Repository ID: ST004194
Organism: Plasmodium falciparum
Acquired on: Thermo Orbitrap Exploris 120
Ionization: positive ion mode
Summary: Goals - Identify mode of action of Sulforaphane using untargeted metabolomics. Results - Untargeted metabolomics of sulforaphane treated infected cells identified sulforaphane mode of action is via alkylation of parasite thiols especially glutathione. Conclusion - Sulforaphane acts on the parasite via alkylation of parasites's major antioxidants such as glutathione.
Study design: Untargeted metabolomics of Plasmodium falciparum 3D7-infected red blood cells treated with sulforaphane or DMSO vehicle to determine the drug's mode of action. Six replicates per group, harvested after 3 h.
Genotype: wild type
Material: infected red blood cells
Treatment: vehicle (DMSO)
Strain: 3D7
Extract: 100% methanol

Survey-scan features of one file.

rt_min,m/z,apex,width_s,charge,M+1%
10.31,684.482,4.6e5,16,-,-
10.31,561.153,4.2e5,12,-,-
10.31,808.585,3.5e5,25,1,52
10.31,162.076,3.1e5,26,-,-
10.31,848.638,3.0e5,16,-,-
10.31,244.191,2.6e5,34,-,-
10.31,686.347,2.5e5,10,-,-
10.31,785.653,2.3e5,18,-,-
10.32,703.575,8.9e5,23,-,-
10.32,247.129,5.5e5,17,-,-
10.32,372.249,5.3e5,158,-,-
10.32,177.087,3.6e5,15,-,-
10.32,320.091,3.5e5,16,-,-
10.32,195.123,3.3e5,53,-,-
10.32,544.237,2.4e5,16,-,-
10.34,212.100,9.8e5,14,-,-
10.34,684.383,4.3e5,14,-,-
10.34,453.370,3.7e5,112,-,-
10.34,664.146,3.3e5,8,-,-
10.34,242.629,3.2e5,16,-,-
10.34,731.606,2.9e5,28,1,46
10.34,561.165,2.8e5,16,-,-
10.34,769.661,2.6e5,14,-,-
10.34,84.510,2.5e5,26,-,-
10.34,747.573,2.4e5,11,-,-
10.34,783.573,2.3e5,25,-,-
10.36,212.088,1.2e6,25,-,-
10.36,787.669,1.1e6,25,-,-
10.36,212.104,7.7e5,10,-,-
10.36,340.246,7.3e5,26,-,-
10.36,129.102,6.5e5,24,-,-
10.36,349.067,4.0e5,13,-,-
10.36,313.114,3.4e5,12,-,-
10.36,664.164,2.6e5,5,-,-
10.36,232.118,2.5e5,16,-,-
10.36,435.332,2.4e5,14,-,-
10.37,428.037,1.5e6,14,-,-
10.37,786.601,1.2e6,26,1,58
10.37,73.903,8.7e5,8,-,-
10.37,345.078,7.1e5,16,-,-
10.37,996.173,6.4e5,11,-,-
10.37,136.062,5.5e5,15,-,-
10.37,231.098,5.0e5,45,-,-
10.37,684.582,5.0e5,14,-,-
10.37,801.685,3.9e5,22,1,45
10.37,841.716,3.3e5,21,-,-
10.37,335.064,3.3e5,15,-,-
10.37,214.102,3.2e5,33,-,-
10.39,524.058,7.7e5,15,-,-
10.39,353.075,7.1e5,7,-,-
10.39,413.790,5.2e5,15,-,-
10.39,361.228,4.9e5,17,-,-
10.39,790.623,4.9e5,26,-,-
10.39,1007.665,3.6e5,15,-,-
10.39,811.669,3.2e5,26,-,-
10.39,635.157,2.7e5,13,-,-
10.39,332.147,2.2e5,10,-,-
10.40,704.579,4.3e5,23,-,-
10.40,855.601,3.0e5,11,-,-
10.42,1006.662,1.1e6,13,2,61
10.42,124.059,4.7e5,20,-,-
10.42,103.123,3.3e5,122,-,-
10.42,154.134,2.6e5,15,-,-
10.43,75.613,1.3e6,66,-,-
10.43,213.095,1.2e6,25,-,-
10.43,758.570,1.1e6,26,1,45
10.43,453.327,9.4e5,158,-,-
10.43,73.903,9.2e5,5,-,-
10.43,995.671,8.5e5,12,1,57
10.43,667.125,8.0e5,15,-,-
10.43,788.671,6.4e5,23,-,-
10.43,229.182,4.2e5,15,-,-
10.43,668.110,4.2e5,13,2,71
10.43,262.051,4.0e5,13,-,-
10.43,855.476,3.6e5,21,-,-
10.43,291.500,3.5e5,14,-,-
10.43,149.023,2.9e5,49,-,-
10.43,231.170,2.3e5,33,-,-
10.45,149.128,7.1e5,37,-,-
10.46,212.102,1.5e6,28,-,-
10.46,214.099,1.1e6,30,1,19
10.46,227.183,4.8e5,37,-,-
10.46,675.101,3.6e5,7,2,62
10.46,724.083,3.6e5,23,-,-
10.46,1017.651,2.3e5,13,-,-
10.48,170.058,1.4e6,12,-,-
10.48,266.142,5.3e5,12,-,-
10.48,212.108,4.3e5,6,-,-
10.48,780.651,3.2e5,24,-,-
10.48,855.225,3.2e5,6,-,-
10.48,760.758,2.9e5,6,-,-
10.48,234.097,2.7e5,24,-,-
10.48,252.144,2.7e5,23,-,-
10.48,491.300,2.3e5,21,-,-
10.49,686.099,1.0e6,24,1,22
10.49,424.187,2.7e5,32,-,-
10.51,875.204,1.1e6,22,1,40
10.51,684.683,3.9e5,11,-,-
10.51,212.106,3.6e5,16,-,-
10.51,900.173,2.6e5,5,-,-
10.51,445.205,2.5e5,7,-,-
10.51,158.096,2.4e5,34,-,-
10.52,855.351,3.2e5,16,-,-
10.52,301.179,3.1e5,28,-,-
10.52,222.645,2.4e5,15,-,-
10.54,250.047,8.2e5,13,-,-
10.54,340.273,7.3e5,31,-,-
10.54,342.166,5.0e5,46,-,-
10.54,381.146,4.5e5,11,-,-
10.54,227.170,4.2e5,7,-,-
10.54,679.481,3.2e5,13,-,-
10.54,242.115,2.6e5,9,-,-
10.54,439.211,2.3e5,31,-,-
10.55,432.220,1.1e6,13,1,19
10.55,710.311,1.0e6,14,1,39
10.55,247.140,5.5e5,14,-,-
10.55,491.254,5.0e5,12,-,-
10.55,229.182,3.2e5,8,-,-
10.55,911.163,2.9e5,6,-,-
10.55,701.339,2.9e5,14,-,-
10.55,586.312,2.8e5,11,-,-
10.55,679.463,2.6e5,26,-,-
10.55,395.161,2.5e5,22,-,-
10.55,369.239,2.3e5,26,-,-
10.55,579.609,2.3e5,5,-,-
10.57,375.224,2.1e6,16,1,15
10.57,344.066,1.7e6,13,1,11
10.57,444.201,1.1e6,11,-,-
10.57,112.050,6.1e5,11,-,-
10.57,323.164,3.6e5,13,-,-
10.58,257.153,6.5e5,25,-,-
10.58,456.209,5.4e5,25,-,-
10.58,285.743,3.5e5,14,-,-
10.58,309.129,3.3e5,12,-,-
10.58,362.077,3.0e5,12,-,-
10.58,425.207,2.9e5,9,-,-
10.58,629.326,2.6e5,14,-,-
10.58,300.196,2.5e5,23,-,-
10.58,234.117,2.4e5,15,-,-
10.60,348.257,4.3e5,33,-,-
10.60,315.159,3.8e5,25,-,-
10.60,760.201,2.9e5,6,-,-
10.61,214.119,1.0e6,12,-,-
10.61,495.102,7.0e5,10,-,-
10.61,340.774,2.8e5,8,-,-
10.64,326.182,4.6e5,13,-,-
10.64,439.194,3.8e5,15,-,-
10.64,300.159,2.8e5,14,-,-
10.64,484.386,2.3e5,70,-,-
10.64,229.182,2.3e5,4,-,-
10.64,216.159,2.2e5,19,-,-
10.66,191.103,6.5e5,15,-,-
10.66,445.165,6.3e5,14,-,-
10.66,292.150,4.7e5,12,-,-
10.66,261.145,2.9e5,12,-,-
10.66,333.054,2.8e5,11,-,-
10.67,665.101,2.2e6,13,1,27
10.67,247.092,1.5e6,12,-,-
10.67,72.081,1.3e6,23,-,-
10.67,469.198,9.7e5,11,1,19
10.67,336.088,8.0e5,14,-,-
10.67,347.193,6.6e5,15,-,-
10.67,104.107,6.3e5,15,-,-
10.67,235.689,4.7e5,27,-,-
10.67,227.168,3.8e5,34,-,-
10.67,549.271,3.8e5,7,-,-
10.67,453.317,3.6e5,38,-,-
10.67,157.170,3.1e5,27,-,-
10.67,230.079,2.6e5,11,-,-
10.67,411.133,2.3e5,15,-,-
10.67,319.272,2.3e5,19,-,-
10.67,188.128,2.3e5,21,-,-
10.69,702.497,1.7e6,33,1,23
10.69,425.045,1.1e6,17,-,-
10.69,296.066,3.9e5,8,-,-
10.69,491.180,3.8e5,8,-,-
10.69,855.475,3.1e5,9,-,-
10.69,760.758,3.0e5,5,-,-
10.69,362.084,2.7e5,9,-,-
10.69,269.074,2.5e5,13,-,-
10.69,259.202,2.4e5,29,-,-
10.71,684.482,3.2e5,12,-,-
10.71,333.169,3.2e5,29,-,-
10.72,250.051,9.3e5,22,-,-
10.72,395.215,5.7e5,29,-,-
10.72,679.550,5.1e5,9,-,-
10.72,145.097,4.9e5,28,-,-
10.72,873.280,3.4e5,11,-,-
10.72,641.281,3.0e5,11,-,-
10.72,210.089,2.9e5,18,-,-
10.72,454.368,2.6e5,5,-,-
10.72,242.223,2.5e5,45,-,-
10.72,322.161,2.5e5,10,-,-
10.72,419.295,2.4e5,37,-,-
10.74,760.423,6.4e5,9,-,-
10.74,342.141,6.1e5,12,-,-
10.74,258.119,5.2e5,14,-,-
10.74,310.075,3.7e5,15,-,-
10.74,227.169,3.0e5,10,-,-
10.74,236.073,2.9e5,20,-,-
10.74,331.254,2.8e5,52,-,-
10.74,99.055,2.5e5,142,-,-
10.74,299.085,2.4e5,8,-,-
10.74,416.156,2.4e5,9,-,-
10.75,684.582,5.7e5,13,-,-
10.75,235.080,4.3e5,14,-,-
10.75,435.333,2.2e5,8,-,-
10.77,89.071,1.7e6,31,-,-
10.77,74.096,1.6e6,145,-,-
10.77,277.103,9.5e5,13,-,-
10.77,430.193,4.1e5,14,-,-
10.77,229.182,3.0e5,16,-,-
10.77,717.468,2.2e5,35,-,-
10.78,243.170,3.1e5,65,-,-
10.78,258.121,2.8e5,16,-,-
10.78,125.071,2.2e5,31,-,-
10.80,417.246,8.9e5,10,-,-
10.80,413.745,3.6e5,17,-,-
10.80,412.139,2.8e5,13,-,-
10.80,146.081,2.6e5,24,-,-
10.81,377.203,3.2e5,12,-,-
10.81,726.576,2.9e5,25,-,-
10.83,215.175,4.8e5,61,-,-
10.83,403.194,3.5e5,12,-,-
10.83,512.140,2.5e5,8,-,-
10.83,332.069,2.2e5,14,-,-
10.83,348.759,2.2e5,8,-,-
10.83,386.069,2.2e5,13,-,-
10.84,166.089,2.3e6,27,-,-
10.84,308.078,8.7e5,12,-,-
10.84,72.044,5.6e5,28,-,-
10.84,340.747,2.9e5,40,-,-
10.84,435.328,2.6e5,7,-,-
10.86,144.982,1.8e6,156,-,-
10.86,308.082,9.4e5,11,-,-
10.86,306.075,9.0e5,12,-,-
10.86,146.980,8.4e5,31,-,-
10.86,346.047,7.4e5,15,-,-
10.86,198.089,6.3e5,15,-,-
10.86,122.081,6.2e5,26,-,-
10.86,228.099,5.3e5,10,-,-
10.86,487.262,5.2e5,15,-,-
10.86,760.423,5.0e5,5,-,-
10.86,641.318,4.1e5,12,-,-
10.86,161.092,3.4e5,19,-,-
10.86,359.192,3.1e5,16,-,-
10.86,383.204,3.0e5,13,-,-
10.86,319.272,2.6e5,17,-,-
10.86,351.752,2.5e5,18,-,-
10.86,637.144,2.4e5,11,-,-
10.87,244.202,1.8e6,40,1,14
10.87,309.089,1.3e6,12,-,-
10.87,88.076,1.2e6,145,-,-
10.87,498.256,8.2e5,14,1,25
10.87,251.124,5.4e5,13,-,-
10.87,276.119,3.3e5,11,-,-
10.87,89.107,3.1e5,23,-,-
10.87,291.065,2.7e5,12,-,-
10.87,177.602,2.5e5,15,-,-
10.87,264.119,2.3e5,11,-,-
10.89,233.059,6.4e5,12,-,-
10.89,212.102,6.3e5,11,-,-
10.89,922.259,6.0e5,9,1,75
10.89,343.296,3.6e5,58,-,-
10.90,637.158,1.1e6,13,1,30
10.90,353.193,9.9e5,12,1,23
10.90,179.048,9.8e5,12,-,-
10.90,541.161,4.9e5,15,-,-
10.90,615.302,4.3e5,8,-,-
10.90,84.044,2.2e5,12,-,-
10.90,177.033,2.2e5,9,-,-
10.90,263.074,2.2e5,15,-,-
10.92,89.071,1.4e6,8,-,-
10.92,132.076,1.2e6,4,-,-
10.92,521.174,6.6e5,15,-,-
10.92,272.233,6.5e5,75,-,-
10.92,233.077,5.9e5,11,-,-
10.92,148.589,4.9e5,14,-,-
10.92,308.106,4.2e5,12,-,-
10.92,229.182,3.2e5,16,-,-
10.92,233.915,2.6e5,11,-,-
10.93,118.123,2.2e6,13,-,-
10.93,216.120,2.0e6,11,-,-
10.93,177.100,1.4e6,12,-,-
10.93,308.074,3.4e5,13,-,-
10.93,246.145,2.8e5,11,-,-
10.93,308.110,2.7e5,10,-,-
10.93,133.061,2.5e5,13,-,-
10.93,573.252,2.4e5,12,-,-
10.95,595.177,1.1e6,16,1,31
10.95,432.307,1.0e6,143,-,-
10.95,265.886,3.3e5,38,-,-
10.95,383.150,3.1e5,11,-,-
10.96,166.089,2.2e6,32,1,9
10.96,263.087,1.6e6,11,1,12
10.96,86.060,1.0e6,11,-,-
10.96,252.108,5.3e5,10,-,-
10.96,203.139,4.4e5,7,-,-
10.96,134.045,4.0e5,11,-,-
10.96,308.145,3.6e5,8,-,-
10.96,212.104,3.3e5,8,-,-
10.96,760.220,2.6e5,19,-,-
10.98,343.153,1.7e6,8,1,15
10.98,340.246,6.4e5,18,-,-
10.98,760.646,4.8e5,14,-,-
10.98,684.683,4.3e5,6,-,-
10.98,798.241,3.7e5,5,-,-
10.98,158.165,2.6e5,37,-,-
10.98,174.087,2.4e5,16,-,-
10.98,476.374,2.2e5,47,-,-
10.99,725.573,1.0e6,90,-,-
10.99,551.124,2.5e5,5,-,-
11.01,513.139,1.2e6,7,1,26
11.01,613.296,4.6e5,5,-,-
11.01,820.224,2.4e5,5,-,-
11.01,405.198,2.4e5,11,-,-
11.03,316.150,2.3e6,10,1,20
11.03,413.289,1.0e6,78,-,-
11.03,304.162,6.0e5,12,-,-
11.03,384.115,5.9e5,16,-,-
11.03,527.238,3.5e5,8,-,-
11.03,674.224,2.8e5,5,-,-
11.03,300.265,2.5e5,16,-,-
11.04,499.217,8.6e5,13,-,-
11.04,132.072,7.4e5,15,-,-
11.04,446.323,3.8e5,8,-,-
11.04,760.312,3.7e5,13,-,-
11.06,799.243,1.8e6,20,1,56
11.06,499.405,1.3e6,84,-,-
11.06,306.130,8.3e5,13,-,-
11.06,184.052,8.0e5,11,-,-
11.06,114.066,5.2e5,17,-,-
11.06,428.109,5.2e5,16,-,-
11.06,213.095,4.0e5,8,-,-
11.06,696.206,3.3e5,6,-,-
11.06,598.417,2.5e5,39,-,-
11.06,698.526,2.4e5,22,-,-
11.09,74.060,9.6e5,15,-,-
11.09,184.102,4.7e5,5,-,-
11.09,134.077,2.3e5,8,-,-
11.09,435.332,2.3e5,7,-,-
11.10,367.124,1.2e6,5,-,-
11.10,397.157,6.2e5,7,-,-
11.10,760.535,4.5e5,11,-,-
11.10,370.147,2.7e5,7,-,-
11.12,184.065,2.2e6,10,-,-
11.13,184.063,1.4e6,20,-,-
11.13,578.227,1.4e6,12,-,-
11.13,184.058,1.3e6,8,-,-
11.13,132.085,4.6e5,4,-,-
11.13,526.231,4.6e5,12,-,-
11.13,120.102,3.9e5,18,-,-
11.13,378.625,3.8e5,5,-,-
11.13,905.680,3.2e5,35,-,-
11.13,98.985,2.2e5,15,-,-
11.15,358.245,1.1e6,9,1,27
11.15,263.146,8.9e5,9,-,-
11.15,286.591,8.3e5,8,-,-
11.15,368.137,6.8e5,15,-,-
11.15,498.209,5.6e5,9,-,-
11.15,733.271,5.1e5,7,-,-
11.15,469.657,4.6e5,5,-,-
11.15,238.099,2.2e5,5,-,-
11.16,584.413,1.9e6,6,1,38
11.16,810.581,1.7e6,6,1,48
11.16,518.319,1.2e6,8,-,-
11.16,504.303,8.9e5,9,-,-
11.16,432.174,6.6e5,15,-,-
11.16,572.188,6.2e5,7,-,-
11.16,556.300,5.1e5,10,-,-
11.16,570.315,4.7e5,5,-,-
11.16,943.652,2.8e5,14,-,-
11.16,386.113,2.7e5,10,-,-
11.18,378.124,1.2e6,6,-,-
11.18,618.204,6.2e5,10,-,-
11.18,339.143,4.1e5,9,-,-
11.18,636.409,3.6e5,10,-,-
11.18,801.248,3.2e5,9,-,-
11.18,339.108,2.9e5,10,-,-
11.18,704.579,2.6e5,26,-,-
11.18,592.162,2.5e5,9,-,-
11.18,454.155,2.5e5,7,-,-
11.19,203.085,1.2e6,26,-,-
11.19,367.155,1.2e6,14,-,-
11.19,265.886,3.5e5,9,-,-
11.19,532.334,2.8e5,5,-,-
11.21,389.121,1.8e6,13,-,-
11.21,129.066,1.4e6,14,-,-
11.21,125.000,1.3e6,21,-,-
11.21,361.183,6.9e5,15,-,-
11.21,513.223,3.5e5,12,-,-
11.21,459.222,3.4e5,8,-,-
11.21,519.322,3.0e5,9,-,-
11.21,147.113,2.8e5,8,-,-
11.22,397.150,9.9e5,11,-,-
11.24,485.201,1.1e6,10,-,-
11.24,611.103,4.6e5,12,-,-
11.25,419.163,1.2e6,9,-,-
11.25,276.155,1.0e6,13,-,-
11.25,186.080,9.0e5,10,-,-
